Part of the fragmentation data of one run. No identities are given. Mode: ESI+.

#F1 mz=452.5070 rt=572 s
mass;I
177.9608;0.661
181.0512;0.831
204.1074;0.339
223.0931;0.763
225.9768;0.746
228.2653;0.661
230.9341;0.780
252.8842;0.814
281.1737;1.000
315.1818;0.712
372.1598;0.305
426.7850;0.390
433.3513;0.746
434.2590;0.610

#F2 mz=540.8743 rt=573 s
mass;I
130.9918;0.074
158.9596;0.078
184.8873;0.074
197.9758;0.089
200.9535;1.000
211.7899;0.076
223.0932;0.043
226.9534;0.115
227.9558;0.086
246.1223;0.134
252.8903;0.080
264.8685;0.072
268.9686;0.070
275.9094;0.080
277.0511;0.080
292.8627;0.101
294.8653;0.119
332.8085;0.058
336.9357;0.125
337.8632;0.078
352.8933;0.062
405.2128;0.119
413.3132;0.097
451.2856;0.066
467.1714;0.068
473.3818;0.101
538.5862;0.074
539.3485;0.056

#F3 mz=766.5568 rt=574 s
mass;I
125.0029;0.155
158.9629;0.247
184.0731;1.000
185.0760;0.255
200.9524;0.305
200.9750;0.116
209.0761;0.126
218.9187;0.140
226.9524;0.342
306.8778;0.153
336.9237;0.103
362.9252;0.553
369.1982;0.126
398.1609;0.155
405.9221;0.153
472.8926;0.116
493.3592;0.103
501.0050;0.158
511.0599;0.150
565.8067;0.118
566.8724;0.134
570.8405;0.116
623.1349;0.116
624.8699;0.255
633.3408;0.126
634.8743;0.118
695.4558;0.111
698.8135;0.111

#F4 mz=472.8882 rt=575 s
mass;I
135.0059;0.155
158.9647;0.302
185.0227;0.158
200.9528;1.000
200.9846;0.155
202.8641;0.082
203.0087;0.109
203.2072;0.117
226.9513;0.129
270.0075;0.126
270.9829;0.138
285.1188;0.141
290.8873;0.135
291.1521;0.109
299.9241;0.144
310.9318;0.126
336.9380;0.097
347.2595;0.150
357.1117;0.114
372.2368;0.123
379.9247;0.147
387.2564;0.126
414.2929;0.150
433.3183;0.129
454.1778;0.114
471.3140;0.117
471.3416;0.158
471.3878;0.164

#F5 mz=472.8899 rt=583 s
mass;I
135.0036;0.149
140.9559;0.157
158.9650;0.248
167.1051;0.115
183.0618;0.144
200.9518;1.000
226.9587;0.123
227.9488;0.136
229.1011;0.130
235.2447;0.091
243.0555;0.110
243.9375;0.138
265.9536;0.133
270.9837;0.238
329.1683;0.099
338.0265;0.136
343.8250;0.097
362.2054;0.110
381.8061;0.115
388.1992;0.084
403.2744;0.120
407.2889;0.097
425.0994;0.130
433.2254;0.141
450.1049;0.125
468.8529;0.115
471.3065;0.115
471.3378;0.238

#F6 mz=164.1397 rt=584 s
mass;I
47.8976;0.087
106.0491;0.086
107.0723;0.178
119.0715;0.069
120.0827;0.171
121.0919;0.155
122.0982;0.084
131.0713;0.066
132.0758;0.086
133.0726;0.271
134.0963;1.000
135.0497;0.067
135.1041;0.753
136.0089;0.036
136.1042;0.076
145.1682;0.048
146.1024;0.105
147.1145;0.082
148.1103;0.240
149.1212;0.207
151.1293;0.090
162.1105;0.081
164.1436;0.143

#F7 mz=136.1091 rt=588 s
mass;I
92.0473;0.042
93.0535;0.040
94.0642;0.040
104.0522;0.030
105.0534;0.049
106.0650;0.260
107.0723;0.081
108.0782;0.028
115.0515;0.029
117.0604;0.031
118.0616;0.025
119.0727;0.047
120.0801;0.444
120.1489;0.026
121.0886;1.000
122.0885;0.129
122.8635;0.026
123.0435;0.029
123.0965;0.024
132.0826;0.037
134.0965;0.186
136.1121;0.279

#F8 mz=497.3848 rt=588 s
mass;I
90.9735;0.080
124.0456;0.091
126.8945;0.058
158.9648;1.000
224.9875;0.069
226.9260;0.060
226.9520;0.541
227.9585;0.071
247.9268;0.098
281.9583;0.084
293.1758;0.080
299.9341;0.063
343.2596;0.068
364.0192;0.074
371.1582;0.069
412.1887;0.060
439.3039;0.074
441.2206;0.065
454.1645;0.045
455.2976;0.137
486.5263;0.060
491.4905;0.037
491.5346;0.071
495.2721;0.061
495.5502;0.109
495.8283;0.103

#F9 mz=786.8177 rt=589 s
mass;I
106.9632;0.155
158.9632;0.140
161.1322;0.150
174.9522;0.147
226.9524;1.000
244.9214;0.184
296.9533;0.124
301.2141;0.132
310.9174;0.134
313.1638;0.150
362.9296;0.476
368.8842;0.147
378.9066;0.174
379.9136;0.245
429.2550;0.153
437.8826;0.121
446.8981;0.216
447.9086;0.263
451.2512;0.150
452.8126;0.153
511.4103;0.134
515.8908;0.137
557.8998;0.192
610.8746;0.137
611.8145;0.126
621.3470;0.132
729.4890;0.313
783.7225;0.132

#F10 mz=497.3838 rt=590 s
mass;I
90.9751;0.088
96.8685;0.075
144.9338;0.086
156.0279;0.090
158.9657;1.000
172.1240;0.093
198.1780;0.086
223.1235;0.077
226.9504;0.638
227.9586;0.204
252.8782;0.084
253.8729;0.072
255.1238;0.131
298.8779;0.086
301.2083;0.125
310.8693;0.115
344.2812;0.072
353.1072;0.086
385.2430;0.073
386.8657;0.088
388.8529;0.109
403.2011;0.093
412.1578;0.113
422.8524;0.077
456.3360;0.072
479.2639;0.072
494.5545;0.102
495.5553;0.081

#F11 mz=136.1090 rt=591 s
mass;I
91.0552;0.081
92.0447;0.047
94.0668;0.095
103.0574;0.082
104.0501;0.037
104.0532;0.035
104.0611;0.053
106.0647;0.167
107.0723;0.048
117.0550;0.038
118.0605;0.039
118.0812;0.043
119.0736;0.053
120.0808;0.627
120.1577;0.023
121.0891;1.000
122.0302;0.032
122.0910;0.088
123.0988;0.046
133.0864;0.039
134.0975;0.183
136.1115;0.421

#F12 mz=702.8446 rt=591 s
mass;I
123.0480;0.068
133.9811;0.063
158.9643;0.259
176.9984;0.054
200.9466;0.068
211.0923;0.056
216.9208;0.063
221.1148;0.062
226.9525;1.000
227.9551;0.102
228.9634;0.053
229.9371;0.062
294.9370;0.390
302.2307;0.050
314.1650;0.059
326.0321;0.054
333.1969;0.075
362.9263;0.271
363.2377;0.056
382.2983;0.063
429.1110;0.050
430.9093;0.084
432.9122;0.061
445.3607;0.062
564.8553;0.073
566.8389;0.060
577.1435;0.060
627.6137;0.051

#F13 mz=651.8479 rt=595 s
mass;I
150.1289;0.129
158.9646;0.472
200.9507;0.159
226.9541;1.000
227.9631;0.129
236.7665;0.124
242.9276;0.151
242.9493;0.170
243.9438;0.313
244.9885;0.172
247.0268;0.132
249.1584;0.140
259.2001;0.143
284.9221;0.170
310.9323;0.240
311.9345;0.151
312.9441;0.154
336.9475;0.148
339.1833;0.135
362.8569;0.162
378.9200;0.121
379.8144;0.132
379.9346;0.135
424.7671;0.143
434.8840;0.124
472.8434;0.129
608.8784;0.140
649.4678;0.124

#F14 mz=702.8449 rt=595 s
mass;I
158.9679;0.106
197.0032;0.055
216.9287;0.065
226.9518;1.000
227.9568;0.092
294.9408;0.263
353.2197;0.059
362.9275;0.239
363.8727;0.071
364.9402;0.048
365.1950;0.079
367.9117;0.049
415.2426;0.069
430.9110;0.115
433.8832;0.057
434.8787;0.079
437.1934;0.060
466.5356;0.057
498.2974;0.055
498.9103;0.057
504.9029;0.053
511.3855;0.055
533.4319;0.049
563.8361;0.051
575.3541;0.070
605.6939;0.051
624.8324;0.054
700.4786;0.050

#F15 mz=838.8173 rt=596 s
mass;I
90.9788;0.128
158.9648;0.146
184.0743;0.113
226.9529;1.000
227.9655;0.106
243.9392;0.136
294.9453;0.207
310.9257;0.106
349.2140;0.128
362.9270;0.672
363.9308;0.131
393.3083;0.111
430.9178;0.912
445.4043;0.113
498.9069;0.118
500.1249;0.113
508.8458;0.126
540.7654;0.111
566.8907;0.197
631.8860;0.118
634.8088;0.121
634.8779;0.204
642.7986;0.116
667.8427;0.111
693.8581;0.136
700.7847;0.118
702.9569;0.136
734.8433;0.128

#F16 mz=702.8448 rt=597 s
mass;I
158.9644;0.096
166.0912;0.043
181.0942;0.058
209.0762;0.050
215.1045;0.044
216.9415;0.056
226.9530;1.000
227.9547;0.095
235.1358;0.045
243.9430;0.050
244.9637;0.044
251.0139;0.059
294.9438;0.094
306.8953;0.045
362.9276;0.232
363.9386;0.083
364.9240;0.087
425.8853;0.042
430.8487;0.053
430.9148;0.165
466.5394;0.056
489.8513;0.052
516.8396;0.053
556.3599;0.057
571.4542;0.048
631.5142;0.043
645.4941;0.047
660.8135;0.044

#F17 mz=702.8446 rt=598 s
mass;I
90.9784;0.077
113.0599;0.067
129.9867;0.064
191.0671;0.060
226.9518;1.000
227.9529;0.068
241.0992;0.071
265.9575;0.060
294.9417;0.258
295.9389;0.073
310.9313;0.066
313.0827;0.067
320.8527;0.064
362.9280;0.414
363.9318;0.064
381.3025;0.082
419.3101;0.064
430.9113;0.100
436.0437;0.062
452.3128;0.077
466.5364;0.138
505.0527;0.089
553.4570;0.067
557.8856;0.066
585.0635;0.070
606.8378;0.067
635.8716;0.062
637.1720;0.062

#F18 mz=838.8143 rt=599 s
mass;I
106.9528;0.099
158.9655;0.173
184.1004;0.113
200.9380;0.125
226.9510;1.000
228.9511;0.101
268.9323;0.099
271.1627;0.136
277.1666;0.099
294.9449;0.115
296.9600;0.089
331.1544;0.091
362.9296;0.846
364.9196;0.121
390.1200;0.097
404.9197;0.095
407.2859;0.119
430.9152;0.842
431.9203;0.091
432.9242;0.099
462.8983;0.088
483.8740;0.113
488.8951;0.105
498.9025;0.298
499.8957;0.101
650.8536;0.111
702.8851;0.105
777.8165;0.089

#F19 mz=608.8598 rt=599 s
mass;I
90.9746;0.137
94.1279;0.137
135.0019;0.341
158.9631;0.261
200.9544;1.000
202.9516;0.181
226.9500;0.792
249.1283;0.164
268.9388;0.141
269.8599;0.151
287.9683;0.184
301.2037;0.207
310.9278;0.207
330.4016;0.161
336.9245;0.288
365.1895;0.171
393.2947;0.144
399.6628;0.141
415.8695;0.184
420.3458;0.157
431.3603;0.141
447.9132;0.191
486.3549;0.171
537.1822;0.141
552.5771;0.151
606.4300;0.134
606.8966;0.154
606.9359;0.147

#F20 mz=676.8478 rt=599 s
mass;I
135.0011;0.193
150.1302;0.180
158.9644;0.547
174.9548;0.197
200.9520;1.000
226.9546;0.210
227.9464;0.203
268.9441;0.177
269.9547;0.153
270.9793;0.220
287.9548;0.153
310.9348;0.150
320.8708;0.150
326.8947;0.177
336.9272;0.990
370.0623;0.167
398.8754;0.183
402.9558;0.163
404.9105;0.177
430.9223;0.177
465.2070;0.163
466.5190;0.177
467.5450;0.193
489.4321;0.163
670.5013;0.173
674.4080;0.207
674.5010;0.183
674.5889;0.167

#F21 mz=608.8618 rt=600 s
mass;I
108.0549;0.075
200.8649;0.084
200.9548;1.000
201.9495;0.065
226.9509;0.183
227.9557;0.058
235.1296;0.067
242.9262;0.057
253.1087;0.065
258.9104;0.060
268.9462;0.105
270.9781;0.115
271.0189;0.067
277.8997;0.058
322.8633;0.080
323.1208;0.084
336.9190;0.126
355.1812;0.066
385.1834;0.061
404.9163;0.069
470.2132;0.056
539.4964;0.081
576.8952;0.071
605.3198;0.069
605.4178;0.061
605.4569;0.070
606.4780;0.069
607.2947;0.057

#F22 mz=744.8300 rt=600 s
mass;I
135.0822;0.151
184.0737;0.141
200.9553;0.570
226.9511;1.000
250.1664;0.162
265.9677;0.143
268.9444;0.242
275.9027;0.132
294.9542;0.154
335.2272;0.141
336.9271;0.548
337.8632;0.141
362.9228;0.264
370.9132;0.141
378.9129;0.130
379.2733;0.130
383.8917;0.154
404.9153;0.372
421.9025;0.130
472.8989;0.361
473.9015;0.141
496.8974;0.132
504.8566;0.143
518.8820;0.135
612.8768;0.138
624.8522;0.138
657.5992;0.130
741.4862;0.143

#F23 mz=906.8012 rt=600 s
mass;I
90.9785;0.198
158.9651;0.172
200.9608;0.182
226.9510;1.000
239.9853;0.207
253.1055;0.147
294.9319;0.251
311.0020;0.182
362.9260;0.577
363.9452;0.138
422.8718;0.141
430.9164;0.674
431.9298;0.144
432.9207;0.219
478.8577;0.135
497.1547;0.135
498.8988;0.364
566.8897;0.144
624.8400;0.163
634.8588;0.216
635.8756;0.207
646.5106;0.138
701.4781;0.194
702.8740;0.470
710.8069;0.188
750.9348;0.166
776.8300;0.135
885.7420;0.144

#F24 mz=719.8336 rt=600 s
mass;I
107.9660;0.189
158.9655;0.183
200.9580;0.213
204.0392;0.186
226.9541;1.000
242.9342;0.246
243.9442;0.359
257.0723;0.226
265.9644;0.169
310.9289;0.239
311.9342;0.272
312.9353;0.216
336.9675;0.166
352.9232;0.173
362.9264;0.219
378.9171;0.179
381.1165;0.179
382.0845;0.159
430.9211;0.179
443.8293;0.179
446.8982;0.196
447.8910;0.332
447.9476;0.186
457.8453;0.166
472.8883;0.176
477.3999;0.176
512.0952;0.173
558.8787;0.213

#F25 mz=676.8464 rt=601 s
mass;I
158.9636;0.320
176.7812;0.159
200.9521;0.491
226.9541;0.500
239.1348;0.156
253.1369;0.189
265.9603;0.174
270.9738;0.245
271.9839;0.171
336.9280;1.000
337.9273;0.222
337.9689;0.132
366.2286;0.174
379.9203;0.141
393.2909;0.180
404.8638;0.171
404.9148;0.931
442.8607;0.141
446.8947;0.183
466.2336;0.192
466.5117;0.141
472.9016;0.680
495.8548;0.135
510.9063;0.135
540.8450;0.156
540.8866;0.165
560.7992;0.150
577.3392;0.135

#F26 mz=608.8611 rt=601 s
mass;I
121.0647;0.134
135.0011;0.127
158.9641;0.228
159.9717;0.161
163.0732;0.119
197.9728;0.119
200.8111;0.127
200.9529;1.000
202.9559;0.154
226.9543;0.241
227.9525;0.114
242.9259;0.114
242.9476;0.146
243.9506;0.109
265.9791;0.127
266.9910;0.114
268.9437;0.139
270.0104;0.151
270.9831;0.127
309.1372;0.139
336.8320;0.124
336.9247;0.112
371.1850;0.117
447.9050;0.151
501.4187;0.136
539.3571;0.131
605.6179;0.161
606.8723;0.151

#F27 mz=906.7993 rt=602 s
mass;I
158.9628;0.133
226.9547;0.506
227.9493;0.081
253.1494;0.070
336.9231;0.079
362.9275;0.315
381.3023;0.065
430.9140;1.000
430.9717;0.078
431.9198;0.142
480.8753;0.075
498.8987;0.296
499.9044;0.088
508.3272;0.084
533.4891;0.078
550.1236;0.082
566.8892;0.204
567.8868;0.117
618.9874;0.072
631.4478;0.066
633.1292;0.091
635.8814;0.072
636.9809;0.076
670.7897;0.088
686.4306;0.066
702.9026;0.088
770.7666;0.072
867.7675;0.069

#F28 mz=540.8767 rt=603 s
mass;I
119.0823;0.111
129.9858;0.164
135.0022;0.111
158.9651;0.114
181.0857;0.111
200.9531;1.000
201.9576;0.136
207.1349;0.184
226.9533;0.394
241.1702;0.129
243.8479;0.099
252.8771;0.109
265.9509;0.189
267.0816;0.134
268.9419;0.126
269.8729;0.126
270.9791;0.106
310.9207;0.109
330.2459;0.099
336.9268;0.149
434.8724;0.101
439.2744;0.111
466.8781;0.134
493.8004;0.136
500.1981;0.096
538.6313;0.121
538.8484;0.164
539.3356;0.258

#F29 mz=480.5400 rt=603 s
mass;I
123.0412;0.965
123.0765;0.948
197.0720;1.000
211.0747;0.913
233.1103;0.684
243.2888;0.755
259.9389;0.719
271.0512;0.684
284.8797;0.597
305.2130;0.930
312.8854;0.860
315.1601;0.702
329.2377;0.614
341.2548;0.807
345.1038;0.649
367.2460;0.825
376.2941;0.684
394.3056;0.579
402.3207;0.842
412.2975;0.684
413.2538;0.631
415.2811;0.579
418.8170;0.737
440.0923;0.842
463.2729;0.631
471.7888;0.702
477.3990;0.948
478.5292;0.719

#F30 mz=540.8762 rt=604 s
mass;I
130.9918;0.091
135.0024;0.101
137.0159;0.107
181.0835;0.109
182.0919;0.111
197.9843;0.095
198.0908;0.132
200.9535;1.000
200.9863;0.132
216.9210;0.128
226.9553;0.153
227.9485;0.097
228.9636;0.120
264.9302;0.122
265.9580;0.105
267.1635;0.091
270.9679;0.120
283.1631;0.111
286.3131;0.105
287.1353;0.099
310.8337;0.103
341.2041;0.091
362.9271;0.124
407.2386;0.140
471.3232;0.093
504.8211;0.140
508.8266;0.103
521.2468;0.099

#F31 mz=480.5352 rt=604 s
mass;I
163.0734;0.572
175.9595;0.594
217.1057;0.473
220.1011;0.681
226.9534;1.000
228.2655;0.528
232.9255;0.253
239.0983;0.473
240.2660;0.473
256.3040;0.648
276.9386;0.440
277.1075;0.407
279.1919;0.220
302.8575;0.462
325.1634;0.539
328.8991;0.528
364.2971;0.583
366.2064;0.505
404.3401;0.604
407.2225;0.385
411.1839;0.539
413.2689;0.418
421.2203;0.286
433.2646;0.484
441.2840;0.341
447.1437;0.429
459.3884;0.572
471.1590;0.670

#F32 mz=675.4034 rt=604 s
mass;I
111.1154;0.146
125.0208;0.134
135.0013;0.144
135.0430;0.170
191.1088;0.167
197.9781;0.129
200.9521;0.851
209.0820;0.146
210.0990;0.129
244.8813;0.136
265.9586;0.185
270.9871;0.139
281.1473;0.170
333.1972;0.134
334.2516;0.141
336.9294;1.000
365.2055;0.159
381.3110;0.139
393.3112;0.123
403.0605;0.157
404.2080;0.129
404.9606;0.152
405.9344;0.211
406.8331;0.123
417.3693;0.144
430.8984;0.129
514.8690;0.146
673.4484;0.126

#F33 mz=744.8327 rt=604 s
mass;I
125.9415;0.170
184.0738;0.173
200.9535;0.463
226.9533;0.733
265.9743;0.167
269.9757;0.200
279.2052;0.167
336.9288;0.260
343.8856;0.143
349.1982;0.183
352.8972;0.150
368.8963;0.143
401.9386;0.173
404.9153;0.447
405.2210;0.180
406.9474;0.177
427.0814;0.160
469.3464;0.187
472.9079;1.000
474.9445;0.167
538.5541;0.180
540.8911;0.690
610.8313;0.177
648.5265;0.147
666.3298;0.237
702.3643;0.147
741.5192;0.143
742.4841;0.187

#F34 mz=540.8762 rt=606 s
mass;I
107.9660;0.104
123.0128;0.110
135.0034;0.124
158.9632;0.116
181.0594;0.081
184.8847;0.086
200.9522;1.000
202.9520;0.081
219.9683;0.110
226.9531;0.110
230.9203;0.108
243.9510;0.094
262.9030;0.090
265.8217;0.065
265.9613;0.104
267.1180;0.110
268.9523;0.075
270.9731;0.090
293.1558;0.122
305.1025;0.120
310.9354;0.102
359.8814;0.083
366.8998;0.102
367.2086;0.112
426.8511;0.081
471.3542;0.130
538.5888;0.096
539.3348;0.090

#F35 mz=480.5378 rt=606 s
mass;I
172.0036;0.563
199.1116;0.282
217.0881;0.324
230.9342;0.591
237.1665;0.746
242.2815;0.803
251.1180;0.915
256.3018;0.493
259.9395;1.000
276.1641;0.591
295.1457;0.774
296.1312;0.239
303.1658;0.535
308.1448;0.296
315.1891;0.268
323.1854;0.746
323.2605;0.465
345.2894;0.535
371.1396;0.676
399.1783;0.549
410.3288;0.704
413.2729;0.606
444.4124;0.225
445.3317;0.760
447.4888;0.521
475.3065;0.493
478.2636;0.634
478.5381;0.521

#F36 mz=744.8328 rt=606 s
mass;I
150.1281;0.151
158.9622;0.298
200.9521;1.000
226.9544;0.467
243.9759;0.135
264.9269;0.133
265.9668;0.172
268.9425;0.316
270.9753;0.148
276.9816;0.160
303.8870;0.151
317.8978;0.148
336.9273;0.614
338.8627;0.181
351.1720;0.139
362.9261;0.123
379.9107;0.271
404.9108;0.361
407.2827;0.154
426.8634;0.139
430.9231;0.123
466.8533;0.166
506.1724;0.232
583.8714;0.166
719.3541;0.151
741.3998;0.151
741.4413;0.175
741.5678;0.135

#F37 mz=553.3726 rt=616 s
mass;I
107.9722;0.129
129.9915;0.126
158.9597;0.139
177.1628;0.118
197.9759;0.115
200.9477;0.530
213.0110;0.131
216.9232;0.155
217.0529;0.160
217.1116;0.115
217.1614;0.115
226.9601;0.247
264.1954;0.186
269.1123;0.123
270.9764;0.184
312.1790;0.186
313.1814;1.000
314.1858;0.283
315.1879;0.123
315.2350;0.152
336.9341;0.139
486.3910;0.136
520.2476;0.115
550.6104;0.283
551.3224;0.118
551.3593;0.194
551.3952;0.129
551.6239;0.239

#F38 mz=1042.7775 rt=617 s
mass;I
223.1020;0.196
226.9527;1.000
227.1361;0.163
268.9665;0.173
336.9381;0.183
340.2046;0.147
375.1874;0.138
394.0019;0.176
430.9119;0.196
498.8955;0.244
530.8500;0.141
566.8877;0.244
567.8770;0.147
573.8874;0.170
634.8799;0.362
635.8923;0.160
636.8461;0.141
637.8460;0.173
657.8133;0.138
676.8917;0.138
702.8616;0.253
766.3098;0.240
770.8483;0.391
865.2788;0.212
891.7577;0.147
906.8450;0.141
927.3058;0.224
932.1907;0.144

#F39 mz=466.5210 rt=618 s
mass;I
123.0437;0.578
129.9870;1.000
136.0021;0.578
137.1348;0.633
150.1330;0.545
158.9622;0.478
160.0103;0.789
171.0080;0.511
177.0833;0.478
238.1514;0.400
242.2939;0.367
251.1180;0.633
269.0535;0.500
293.1490;0.578
297.1252;0.400
307.8654;0.433
329.1554;0.178
329.2059;0.633
333.1318;0.500
347.1520;0.344
401.3004;0.411
407.2024;0.389
408.3236;0.422
463.2997;0.589
464.3111;0.745

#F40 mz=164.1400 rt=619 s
mass;I
94.0750;0.035
100.9579;0.052
103.0544;0.072
106.0683;0.056
107.0750;0.046
108.0831;0.063
120.0821;0.295
121.0857;0.083
122.0946;0.064
131.0744;0.090
132.0629;0.062
132.0789;0.051
133.0777;0.083
134.0975;1.000
135.1050;0.782
135.1662;0.075
136.1077;0.239
136.8372;0.034
146.0993;0.097
147.1029;0.083
148.1155;0.273
149.1215;0.172
150.1228;0.151
151.1792;0.030
162.1276;0.064

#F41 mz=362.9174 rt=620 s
mass;I
90.9746;0.680
91.9783;0.458
91.9917;0.176
123.0830;0.397
153.0471;0.237
158.9649;1.000
158.9930;0.260
159.1361;0.153
173.1312;0.328
211.1311;0.305
226.9518;0.473
227.0654;0.183
227.1343;0.153
230.0560;0.313
242.0659;0.519
253.1384;0.389
255.7447;0.183
293.1265;0.237
344.2304;0.466
345.1801;0.191
347.1648;0.344
361.2473;0.435

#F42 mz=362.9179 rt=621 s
mass;I
90.9756;0.219
91.0524;0.265
123.0765;0.201
124.0854;0.361
149.1515;0.178
158.9638;1.000
169.0613;0.128
179.1333;0.238
180.1416;0.196
201.1665;0.100
209.0757;0.142
226.9566;0.283
231.1727;0.128
232.0602;0.119
237.0710;0.206
239.0885;0.164
240.0650;0.224
246.8561;0.219
257.1581;0.174
292.1576;0.196
303.2345;0.128
324.3593;0.187
347.1550;0.187
360.6928;0.178
361.2297;0.265

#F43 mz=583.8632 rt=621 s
mass;I
123.9391;0.203
158.9656;0.817
159.9684;0.197
175.0362;0.155
184.9817;0.141
200.9562;0.135
226.9520;1.000
227.9584;0.172
242.9280;0.203
243.9439;0.217
244.9462;0.159
249.1440;0.224
265.1078;0.169
331.3318;0.176
336.8683;0.135
336.9377;0.138
357.7846;0.162
378.9006;0.172
379.8775;0.141
381.2946;0.200
394.9131;0.183
404.8996;0.166
515.8617;0.221
516.7797;0.214
517.3409;0.138
525.5026;0.145
581.3626;0.190
581.4227;0.172

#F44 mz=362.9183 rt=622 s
mass;I
90.9757;0.153
121.1012;0.136
132.0819;0.173
138.1331;0.199
148.9831;0.120
158.9603;1.000
171.1135;0.150
179.1458;0.153
212.1274;0.150
226.9513;0.266
229.7546;0.140
230.0573;0.140
232.0620;0.196
240.0484;0.176
242.0568;0.239
268.2980;0.086
275.2005;0.073
305.1976;0.193
308.3522;0.110
361.2090;0.126
361.2406;0.176

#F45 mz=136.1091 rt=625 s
mass;I
91.0573;0.034
93.8594;0.044
94.0637;0.053
97.0972;0.037
103.0554;0.092
105.0571;0.045
106.0648;0.252
107.0686;0.059
107.1193;0.024
107.9655;0.033
108.0814;0.048
109.0871;0.038
109.1037;0.042
117.0729;0.057
118.0699;0.022
120.0800;0.645
121.0880;1.000
121.1541;0.020
122.0363;0.022
122.0929;0.161
134.0966;0.372
136.1126;0.384

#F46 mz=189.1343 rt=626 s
mass;I
93.0782;0.171
100.9550;0.106
108.9022;0.134
117.0557;0.158
118.0634;0.193
120.0787;0.196
131.0686;0.106
134.0968;1.000
135.1027;0.168
149.1224;0.497
150.1187;0.183
150.1420;0.174
152.9841;0.050
160.1077;0.118
174.1316;0.158
175.1202;0.220

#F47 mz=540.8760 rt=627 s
mass;I
128.9587;0.139
129.9880;0.132
135.0055;0.112
158.9670;0.125
175.9540;0.117
183.0004;0.103
197.0722;0.122
197.9756;0.152
199.0018;0.135
200.9508;1.000
203.2353;0.090
226.9530;0.169
227.9555;0.135
230.9248;0.103
251.1271;0.086
265.9674;0.147
268.9417;0.132
286.8787;0.112
286.9461;0.156
294.9504;0.098
326.0139;0.122
336.9225;0.166
341.3065;0.083
344.2247;0.132
387.1385;0.090
421.3177;0.152
473.3466;0.090
539.3387;0.156

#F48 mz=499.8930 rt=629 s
mass;I
90.9756;0.105
97.1054;0.101
145.9605;0.103
156.9460;0.069
158.9658;1.000
159.9748;0.098
163.0020;0.089
184.8871;0.096
193.0862;0.098
193.1581;0.062
206.1967;0.080
226.9516;0.890
227.9405;0.098
228.0156;0.042
228.9572;0.042
237.1508;0.078
252.8745;0.094
269.1216;0.065
284.2185;0.101
298.9147;0.094
299.9165;0.089
325.0336;0.092
327.1828;0.087
335.2632;0.089
457.4020;0.060
496.5863;0.051
496.8125;0.105
498.3130;0.074

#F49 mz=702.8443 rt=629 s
mass;I
158.9621;0.073
200.9527;0.041
226.9541;1.000
227.9561;0.082
237.1116;0.047
281.1375;0.051
294.1587;0.038
294.9412;0.146
296.9540;0.041
317.1747;0.053
347.9055;0.055
354.8967;0.043
357.1385;0.055
362.9302;0.221
364.9244;0.052
394.8880;0.042
430.7211;0.038
430.9126;0.141
434.6787;0.049
445.2649;0.045
479.8605;0.037
494.5496;0.048
557.9247;0.040
566.8879;0.044
569.3065;0.042
606.4817;0.037
635.2312;0.037
644.0848;0.050

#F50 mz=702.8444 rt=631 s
mass;I
90.9771;0.057
158.9659;0.092
200.9561;0.064
210.1864;0.046
226.9552;1.000
227.0502;0.043
243.9395;0.044
294.9378;0.107
295.9385;0.080
319.1813;0.047
352.8911;0.045
362.9277;0.193
364.9331;0.055
373.2297;0.046
375.1546;0.044
428.9317;0.056
430.8215;0.058
430.9204;0.153
434.9165;0.052
451.0255;0.046
453.1794;0.056
457.4046;0.048
457.8303;0.048
498.8757;0.046
520.8309;0.046
524.8650;0.052
666.9387;0.049
700.4905;0.045

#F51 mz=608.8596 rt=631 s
mass;I
132.9884;0.105
158.9630;0.070
197.9730;0.085
200.9546;1.000
201.9560;0.085
218.2076;0.083
226.9490;0.199
242.9406;0.091
243.9520;0.070
252.8755;0.068
265.9664;0.087
269.9432;0.070
270.9873;0.071
307.1651;0.076
312.2997;0.074
313.2958;0.083
319.1067;0.066
329.1783;0.070
337.9305;0.080
362.9230;0.079
366.9051;0.087
371.1755;0.066
378.9223;0.074
407.3004;0.087
413.2705;0.073
455.1558;0.077
545.3342;0.080
576.9073;0.068

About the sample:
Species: Acropora yongei
MS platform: maXis
Study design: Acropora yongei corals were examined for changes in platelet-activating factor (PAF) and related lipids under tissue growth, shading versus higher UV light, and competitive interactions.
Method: C18 UPLC, positive ESI, maXis Q-TOF
Material: coral tissue extract
Extract: 70% methanol
Study: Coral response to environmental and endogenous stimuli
